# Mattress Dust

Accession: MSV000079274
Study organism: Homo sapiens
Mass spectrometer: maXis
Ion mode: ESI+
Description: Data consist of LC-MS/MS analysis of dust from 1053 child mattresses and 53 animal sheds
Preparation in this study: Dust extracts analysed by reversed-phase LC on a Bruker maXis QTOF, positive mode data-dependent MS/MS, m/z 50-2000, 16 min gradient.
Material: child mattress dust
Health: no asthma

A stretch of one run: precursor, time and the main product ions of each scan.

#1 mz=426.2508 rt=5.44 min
Medium [5-20%]: [133.0847]
Very strong [above 50% of base peak]: [426.2510]

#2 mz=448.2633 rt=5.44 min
Medium [5-20%]: [446.2704, 445.7838, 445.2709]
Very strong [above 50% of base peak]: [448.2635]

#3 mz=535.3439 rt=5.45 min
Weak [below 5%]: [439.2600, 144.0781, 133.0849]
Medium [5-20%]: [533.2920]
Very strong [above 50% of base peak]: [535.3448]

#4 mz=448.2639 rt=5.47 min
Weak [below 5%]: [210.1022, 177.1165, 133.0869]
Medium [5-20%]: [446.2738, 445.7596, 445.2795]
Very strong [above 50% of base peak]: [448.2628]

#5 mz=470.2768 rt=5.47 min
Medium [5-20%]: [468.2697, 467.7715, 133.0874]
Very strong [above 50% of base peak]: [470.2756]

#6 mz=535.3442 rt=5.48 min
Weak [below 5%]: [448.2576, 439.2540]
Medium [5-20%]: [133.0852]
Very strong [above 50% of base peak]: [535.3427]

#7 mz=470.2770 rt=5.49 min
Weak [below 5%]: [467.7735, 467.2727, 133.0881]
Very strong [above 50% of base peak]: [470.2772]

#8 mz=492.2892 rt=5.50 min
Weak [below 5%]: [490.3025, 489.7783, 489.2870, 247.0786, 158.0913, 133.0860]
Very strong [above 50% of base peak]: [492.2897]

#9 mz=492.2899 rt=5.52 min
Weak [below 5%]: [490.2745, 489.7819, 177.1092, 147.1047]
Medium [5-20%]: [489.2780]
Very strong [above 50% of base peak]: [492.2899]

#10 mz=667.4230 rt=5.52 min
Weak [below 5%]: [665.3740, 647.3539]
Very strong [above 50% of base peak]: [667.4232]

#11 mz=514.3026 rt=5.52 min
Weak [below 5%]: [512.3082, 511.8125, 133.0883]
Medium [5-20%]: [478.2756]
Very strong [above 50% of base peak]: [514.3031]

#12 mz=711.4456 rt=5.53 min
Weak [below 5%]: [709.4080, 709.3685]
Very strong [above 50% of base peak]: [711.4492]

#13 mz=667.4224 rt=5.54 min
Weak [below 5%]: [665.3602, 210.1136, 188.1044, 144.0749, 133.0881]
Very strong [above 50% of base peak]: [667.4241]

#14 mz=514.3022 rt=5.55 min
Weak [below 5%]: [468.2771, 151.0869, 147.0983, 133.0877]
Medium [5-20%]: [511.8017]
Very strong [above 50% of base peak]: [514.3021]

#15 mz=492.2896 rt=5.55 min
Weak [below 5%]: [489.7805, 177.1122, 133.0883]
Very strong [above 50% of base peak]: [492.2899]

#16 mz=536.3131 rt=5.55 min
Weak [below 5%]: [534.3092, 533.3168, 233.0659, 221.1382, 177.1080]
Medium [5-20%]: [133.0864]
Very strong [above 50% of base peak]: [536.3155]

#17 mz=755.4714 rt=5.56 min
Weak [below 5%]: [754.3784]
Very strong [above 50% of base peak]: [755.4730]

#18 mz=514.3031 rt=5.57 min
Weak [below 5%]: [511.7860]
Very strong [above 50% of base peak]: [514.3026]

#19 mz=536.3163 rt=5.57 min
Weak [below 5%]: [533.8141, 393.2028]
Medium [5-20%]: [533.3229, 133.0873]
Very strong [above 50% of base peak]: [536.3151]

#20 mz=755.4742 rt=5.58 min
Weak [below 5%]: [753.4184]
Very strong [above 50% of base peak]: [755.4766]

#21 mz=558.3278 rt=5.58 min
Weak [below 5%]: [555.8268, 218.1022, 133.0868, 102.0681]
Medium [5-20%]: [177.1136]
Very strong [above 50% of base peak]: [558.3295]

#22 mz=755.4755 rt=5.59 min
Very strong [above 50% of base peak]: [755.4754]

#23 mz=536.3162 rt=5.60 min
Weak [below 5%]: [533.8108, 533.3042, 177.1102]
Medium [5-20%]: [534.3120, 133.0882]
Very strong [above 50% of base peak]: [536.3152]

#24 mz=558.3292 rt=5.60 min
Weak [below 5%]: [556.3172, 555.8096, 555.3225, 535.2841, 133.0859]
Medium [5-20%]: [177.1153, 166.0909, 102.0692]
Very strong [above 50% of base peak]: [558.3275]

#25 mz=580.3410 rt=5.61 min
Weak [below 5%]: [578.3497, 577.3524, 188.1038, 144.0779, 124.0796]
Medium [5-20%]: [273.0659, 272.0669, 221.1436, 147.0437, 133.0875, 102.0684]
Very strong [above 50% of base peak]: [580.3412, 271.0601]

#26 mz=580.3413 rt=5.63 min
Weak [below 5%]: [492.2943, 210.1116, 188.1030, 144.0770, 102.0707]
Medium [5-20%]: [578.3539, 272.0609, 177.1145, 133.0882]
Very strong [above 50% of base peak]: [580.3423, 271.0604]

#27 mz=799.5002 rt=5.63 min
Weak [below 5%]: [797.3954]
Very strong [above 50% of base peak]: [799.5005]

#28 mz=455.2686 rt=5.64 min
Medium [5-20%]: [453.3125, 452.7594, 301.0981]
Very strong [above 50% of base peak]: [455.2714]

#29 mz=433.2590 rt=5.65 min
Weak [below 5%]: [430.2553]
Medium [5-20%]: [431.2577, 133.0857]
Very strong [above 50% of base peak]: [433.2610]

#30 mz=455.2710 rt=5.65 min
Medium [5-20%]: [452.7621]
Very strong [above 50% of base peak]: [455.2725]

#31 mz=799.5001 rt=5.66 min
Medium [5-20%]: [797.4732]
Very strong [above 50% of base peak]: [799.4995]

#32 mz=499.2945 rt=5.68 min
Weak [below 5%]: [496.2923, 251.0785]
Medium [5-20%]: [496.7812]
Very strong [above 50% of base peak]: [499.2971]

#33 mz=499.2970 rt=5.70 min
Weak [below 5%]: [496.7880, 496.2967, 479.2793, 453.7624, 453.2543, 191.1276]
Very strong [above 50% of base peak]: [499.2967]

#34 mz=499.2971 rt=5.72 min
Weak [below 5%]: [497.2375, 496.7914, 496.2854, 233.0681, 213.1053, 199.0938, 147.1002, 133.0892]
Medium [5-20%]: [497.2861]
Very strong [above 50% of base peak]: [499.2968]

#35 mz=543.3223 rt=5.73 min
Weak [below 5%]: [541.3175, 540.3218, 507.4869, 451.4875, 199.0904, 133.0868]
Medium [5-20%]: [540.8212]
Very strong [above 50% of base peak]: [543.3240]

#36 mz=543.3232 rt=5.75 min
Weak [below 5%]: [177.1149, 151.0865]
Medium [5-20%]: [540.8162, 540.3221, 133.0871]
Very strong [above 50% of base peak]: [543.3228]

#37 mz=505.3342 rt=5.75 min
Weak [below 5%]: [133.0875]
Very strong [above 50% of base peak]: [505.3346]

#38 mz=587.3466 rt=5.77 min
Medium [5-20%]: [584.3452, 232.1315, 177.1139, 175.0943, 168.1106, 144.0741, 133.0842]
Very strong [above 50% of base peak]: [587.3478]

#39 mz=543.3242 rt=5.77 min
Weak [below 5%]: [541.6567, 541.2990, 540.8210, 540.3063, 498.5004, 177.1146, 151.0840]
Medium [5-20%]: [133.0856]
Very strong [above 50% of base peak]: [543.3235]

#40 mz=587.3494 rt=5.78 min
Weak [below 5%]: [585.3339, 551.3020, 177.1119]
Medium [5-20%]: [233.0721, 124.0808]
Very strong [above 50% of base peak]: [587.3498]

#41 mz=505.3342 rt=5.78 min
Weak [below 5%]: [503.2667, 470.2707, 246.1145, 133.0842, 103.0380]
Very strong [above 50% of base peak]: [505.3348]

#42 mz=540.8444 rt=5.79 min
Very strong [above 50% of base peak]: [539.2976, 469.7479, 233.0668, 189.0432, 177.1134, 144.0760]

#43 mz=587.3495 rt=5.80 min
Weak [below 5%]: [584.6435]
Medium [5-20%]: [585.3353, 584.8434, 499.2983]
Very strong [above 50% of base peak]: [587.3484]

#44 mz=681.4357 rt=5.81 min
Very strong [above 50% of base peak]: [681.4368]

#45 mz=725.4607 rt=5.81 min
Weak [below 5%]: [725.9070]
Very strong [above 50% of base peak]: [725.4633]

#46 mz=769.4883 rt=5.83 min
Medium [5-20%]: [767.4228]
Very strong [above 50% of base peak]: [769.4886]

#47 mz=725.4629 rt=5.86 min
Weak [below 5%]: [723.4214]
Very strong [above 50% of base peak]: [725.4642]

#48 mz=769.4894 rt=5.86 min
Weak [below 5%]: [177.1119]
Very strong [above 50% of base peak]: [769.4874]

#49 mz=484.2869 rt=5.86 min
Medium [5-20%]: [481.7857, 481.2869]
Very strong [above 50% of base peak]: [484.2890]

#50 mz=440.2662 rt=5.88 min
Medium [5-20%]: [439.2510]
Very strong [above 50% of base peak]: [440.2653]

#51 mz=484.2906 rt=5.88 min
Weak [below 5%]: [482.3645, 482.2903, 481.2840, 305.1274, 213.1047, 188.0915]
Medium [5-20%]: [481.7861]
Very strong [above 50% of base peak]: [484.2903]

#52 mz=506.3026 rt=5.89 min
Weak [below 5%]: [504.3133, 474.2574, 133.0891]
Medium [5-20%]: [503.3151]
Very strong [above 50% of base peak]: [506.3046]

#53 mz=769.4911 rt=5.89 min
Medium [5-20%]: [767.4670]
Very strong [above 50% of base peak]: [769.4904]

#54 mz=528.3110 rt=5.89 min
Weak [below 5%]: [526.3937, 434.3510]
Medium [5-20%]: [525.3081, 187.1086]
Very strong [above 50% of base peak]: [528.3176]

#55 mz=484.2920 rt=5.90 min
Weak [below 5%]: [482.2907, 177.1119, 133.0898]
Medium [5-20%]: [481.2819]
Very strong [above 50% of base peak]: [484.2921]

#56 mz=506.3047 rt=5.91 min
Weak [below 5%]: [503.8037, 503.3017, 418.2433, 205.1460, 144.0765, 133.0863]
Medium [5-20%]: [504.3127]
Very strong [above 50% of base peak]: [506.3044]

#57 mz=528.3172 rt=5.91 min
Weak [below 5%]: [525.3094, 177.1100, 133.0847]
Medium [5-20%]: [526.3925]
Very strong [above 50% of base peak]: [528.3170]

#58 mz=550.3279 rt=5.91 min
Weak [below 5%]: [547.8238, 547.3199, 462.2827, 133.0870]
Medium [5-20%]: [548.3223]
Very strong [above 50% of base peak]: [550.3311]

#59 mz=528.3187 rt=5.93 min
Weak [below 5%]: [525.8107, 525.3080, 133.0881]
Medium [5-20%]: [526.3947]
Very strong [above 50% of base peak]: [528.3174]

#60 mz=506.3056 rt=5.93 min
Weak [below 5%]: [504.7898, 504.3155, 503.8001, 503.3117, 147.1099, 133.0879]
Very strong [above 50% of base peak]: [506.3044]

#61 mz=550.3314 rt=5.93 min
Weak [below 5%]: [521.3271, 133.0860]
Medium [5-20%]: [548.3275, 547.8258, 547.3153]
Very strong [above 50% of base peak]: [550.3311]

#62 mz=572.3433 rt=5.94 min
Weak [below 5%]: [569.8417, 540.8201]
Medium [5-20%]: [570.4230, 569.3452]
Very strong [above 50% of base peak]: [572.3447]

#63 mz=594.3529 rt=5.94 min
Weak [below 5%]: [221.0773, 133.0868]
Medium [5-20%]: [592.3625, 591.3627, 506.3123, 452.2470]
Very strong [above 50% of base peak]: [594.3558]

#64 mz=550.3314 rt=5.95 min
Weak [below 5%]: [547.8257, 177.1120, 168.9394, 133.0864]
Medium [5-20%]: [548.3063, 547.3223, 147.1018]
Very strong [above 50% of base peak]: [550.3318]

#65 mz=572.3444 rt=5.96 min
Weak [below 5%]: [570.3358, 133.0858]
Medium [5-20%]: [570.4188]
Very strong [above 50% of base peak]: [572.3433]

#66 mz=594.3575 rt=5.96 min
Weak [below 5%]: [592.3553, 177.1150, 133.0901]
Medium [5-20%]: [591.8524, 591.3599]
Very strong [above 50% of base peak]: [594.3578]

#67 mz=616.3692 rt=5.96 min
Weak [below 5%]: [613.3740, 214.2153, 177.1100, 103.0755]
Medium [5-20%]: [614.4459, 133.0856]
Very strong [above 50% of base peak]: [616.3695]

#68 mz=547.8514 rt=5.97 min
Very strong [above 50% of base peak]: [546.3095, 545.9774, 177.1125, 165.1047, 103.0766]

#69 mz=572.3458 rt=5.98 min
Weak [below 5%]: [570.4351, 570.3184, 569.8356, 526.3008, 177.1075, 133.0862]
Very strong [above 50% of base peak]: [572.3444]

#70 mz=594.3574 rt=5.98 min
Weak [below 5%]: [592.3545, 591.8446, 528.3173, 133.0831]
Medium [5-20%]: [591.3574]
Very strong [above 50% of base peak]: [594.3576]

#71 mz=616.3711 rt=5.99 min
Weak [below 5%]: [613.3422, 133.0874, 103.0761]
Medium [5-20%]: [614.4440, 613.8557]
Very strong [above 50% of base peak]: [616.3734]

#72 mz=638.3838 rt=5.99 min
Weak [below 5%]: [134.0896]
Medium [5-20%]: [635.3928, 133.0886]
Very strong [above 50% of base peak]: [638.3826]

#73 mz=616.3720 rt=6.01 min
Medium [5-20%]: [614.3627, 177.1140, 133.0872]
Very strong [above 50% of base peak]: [616.3705]

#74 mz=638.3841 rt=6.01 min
Medium [5-20%]: [636.3953, 635.8859, 635.3912, 177.1107]
Very strong [above 50% of base peak]: [638.3834]
